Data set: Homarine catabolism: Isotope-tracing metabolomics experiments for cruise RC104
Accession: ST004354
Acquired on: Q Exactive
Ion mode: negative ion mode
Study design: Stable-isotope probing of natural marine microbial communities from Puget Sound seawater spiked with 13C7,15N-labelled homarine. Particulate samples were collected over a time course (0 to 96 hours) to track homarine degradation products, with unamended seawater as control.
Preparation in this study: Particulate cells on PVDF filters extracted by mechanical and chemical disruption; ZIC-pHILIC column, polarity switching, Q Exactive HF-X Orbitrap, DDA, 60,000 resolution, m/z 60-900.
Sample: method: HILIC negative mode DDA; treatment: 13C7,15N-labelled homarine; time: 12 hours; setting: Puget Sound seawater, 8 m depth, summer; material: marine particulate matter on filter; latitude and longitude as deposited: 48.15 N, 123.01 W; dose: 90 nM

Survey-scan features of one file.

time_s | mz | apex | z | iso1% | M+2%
50 | 175.0616 | 5.8e4 | - | - | -
50 | 177.0773 | 5.7e4 | - | - | -
50 | 149.0458 | 5.6e4 | - | - | -
50 | 160.0619 | 5.0e4 | - | - | -
50 | 123.0664 | 3.8e4 | - | - | -
50 | 165.0772 | 3.7e4 | - | - | -
50 | 148.0618 | 3.7e4 | - | - | -
50 | 202.0727 | 3.6e4 | - | - | -
50 | 138.0298 | 3.5e4 | - | - | -
50 | 123.0188 | 3.5e4 | - | - | -
50 | 161.0459 | 3.4e4 | - | - | -
50 | 152.0455 | 3.4e4 | - | - | -
50 | 110.0428 | 3.3e4 | - | - | -
50 | 190.0726 | 3.3e4 | - | - | -
50 | 164.0455 | 3.2e4 | - | - | -
50 | 127.0501 | 3.2e4 | - | - | -
50 | 187.0617 | 3.1e4 | - | - | -
50 | 140.0454 | 3.1e4 | - | - | -
50 | 137.0457 | 3.0e4 | - | - | -
50 | 166.0612 | 2.7e4 | - | - | -
50 | 94.0285 | 2.5e4 | - | - | -
50 | 151.0615 | 2.5e4 | - | - | -
50 | 160.9484 | 2.3e4 | - | - | -
50 | 132.0191 | 2.2e4 | - | - | -
50 | 204.0883 | 2.0e4 | - | - | -
50 | 112.0391 | 2.0e4 | - | - | -
50 | 150.0298 | 2.0e4 | - | - | -
50 | 120.0190 | 1.9e4 | - | - | -
51 | 166.9564 | 5.7e4 | - | - | -
51 | 215.0820 | 1.8e4 | - | - | -
51 | 474.2854 | 1.6e4 | - | - | -
54 | 172.0618 | 4.0e4 | - | - | -
54 | 90.0084 | 4.0e4 | - | - | -
54 | 146.0349 | 3.4e4 | - | - | -
54 | 162.0775 | 3.3e4 | - | - | -
54 | 108.0384 | 3.2e4 | - | - | -
54 | 200.0933 | 2.9e4 | - | - | -
54 | 198.0779 | 2.8e4 | - | - | -
54 | 183.0668 | 2.5e4 | - | - | -
54 | 122.0711 | 2.2e4 | - | - | -
54 | 138.9093 | 2.0e4 | - | - | -
54 | 89.0132 | 2.0e4 | - | - | -
54 | 117.0193 | 1.5e4 | - | - | -
54 | 142.0399 | 1.4e4 | - | - | -
55 | 310.8774 | 2.0e4 | - | - | -
56 | 61.1149 | 9.0e4 | - | - | -
56 | 211.2790 | 4.8e4 | - | - | -
56 | 244.9054 | 3.3e4 | - | - | -
56 | 61.0256 | 2.2e4 | - | - | -
56 | 61.0036 | 1.5e4 | - | - | -
56 | 117.0544 | 1.3e4 | - | - | -
56 | 147.0189 | 1.2e4 | - | - | -
58 | 76.9867 | 1.9e4 | - | - | -
59 | 228.9313 | 8.9e4 | - | - | -
59 | 141.0002 | 7.8e4 | - | - | -
59 | 61.0169 | 7.3e4 | - | - | -
59 | 294.9032 | 4.5e4 | - | - | -
59 | 61.0358 | 3.8e4 | - | - | -
59 | 312.0108 | 1.6e4 | - | - | -
59 | 129.0545 | 1.4e4 | - | - | -
60 | 158.9553 | 1.5e4 | - | - | -
62 | 400.8673 | 2.0e4 | - | - | -
62 | 250.0364 | 1.8e4 | - | - | -
63 | 144.9743 | 5.3e4 | - | - | -
63 | 121.0282 | 2.2e4 | - | - | -
63 | 164.0343 | 1.7e4 | - | - | -
63 | 156.9954 | 1.3e4 | - | - | -
64 | 272.0184 | 1.8e4 | - | - | -
64 | 95.9844 | 1.8e4 | - | - | -
64 | 474.2853 | 1.3e4 | - | - | -
65 | 211.2791 | 5.4e4 | - | - | -
65 | 313.9092 | 2.0e4 | - | - | -
66 | 61.1149 | 8.3e4 | - | - | -
66 | 138.9404 | 1.5e4 | - | - | -
66 | 125.8985 | 1.4e4 | - | - | -
66 | 185.0823 | 1.3e4 | - | - | -
66 | 172.9569 | 1.3e4 | - | - | -
66 | 171.1018 | 1.2e4 | - | - | -
68 | 108.0190 | 5.6e4 | - | - | -
68 | 135.0665 | 4.8e4 | - | - | -
68 | 108.0384 | 2.8e4 | - | - | -
68 | 63.9912 | 2.4e4 | - | - | -
68 | 104.0241 | 2.2e4 | - | - | -
68 | 151.0614 | 2.2e4 | - | - | -
68 | 133.0395 | 2.2e4 | - | - | -
68 | 187.0616 | 2.1e4 | - | - | -
68 | 94.0033 | 2.1e4 | - | - | -
68 | 139.0502 | 1.9e4 | - | - | -
68 | 123.0663 | 1.9e4 | - | - | -
68 | 166.0612 | 1.8e4 | - | - | -
68 | 151.0502 | 1.4e4 | - | - | -
68 | 112.0503 | 1.3e4 | - | - | -
69 | 246.9294 | 1.8e4 | - | - | -
70 | 61.0181 | 3.6e4 | - | - | -
72 | 80.0104 | 8.0e4 | - | - | -
72 | 212.1324 | 3.4e4 | - | - | -
72 | 89.0132 | 1.4e4 | - | - | -
73 | 61.0166 | 5.6e4 | - | - | -
73 | 334.8959 | 2.5e4 | - | - | -
76 | 117.0908 | 1.4e4 | - | - | -
